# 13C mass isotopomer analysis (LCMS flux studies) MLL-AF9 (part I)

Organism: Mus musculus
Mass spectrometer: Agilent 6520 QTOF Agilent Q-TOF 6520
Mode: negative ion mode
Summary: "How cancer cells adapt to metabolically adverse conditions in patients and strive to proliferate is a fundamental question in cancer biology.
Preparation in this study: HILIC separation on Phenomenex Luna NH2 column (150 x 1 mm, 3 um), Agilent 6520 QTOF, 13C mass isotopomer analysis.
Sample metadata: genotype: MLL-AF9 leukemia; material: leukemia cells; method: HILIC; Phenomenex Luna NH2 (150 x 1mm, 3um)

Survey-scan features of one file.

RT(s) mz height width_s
854 657.123 3.8e3 13
854 145.061 3.6e3 14
854 153.066 3.2e3 18
855 325.166 4.4e3 13
855 651.114 3.7e3 12
855 197.056 3.6e3 16
855 141.066 2.8e3 14
855 613.159 2.3e3 12
855 887.344 2.2e3 16
855 181.061 2.2e3 13
855 199.074 2.0e3 31
855 410.051 1.5e3 22
855 798.227 1.4e3 11
855 231.045 1.2e3 11
856 567.295 3.5e3 9
856 262.086 2.1e3 20
856 997.012 1.8e3 67
856 211.085 1.5e3 11
856 411.185 1.2e3 17
857 184.108 3.1e3 18
857 386.015 2.8e3 21
857 682.303 1.4e3 9
857 401.198 1.3e3 7
857 388.012 1.3e3 17
858 585.253 2.6e3 8
858 330.163 2.4e3 7
858 907.449 2.1e3 9
858 211.081 1.3e3 8
859 376.135 4.0e3 18
860 251.058 3.3e3 7
860 479.174 2.8e3 8
860 253.075 1.5e3 10
860 459.216 1.3e3 9
860 199.804 1.2e3 103
861 227.102 4.5e3 8
861 342.160 3.2e3 7
861 469.078 2.9e3 9
861 458.221 2.1e3 9
861 129.090 1.4e3 33
862 302.135 4.1e3 10
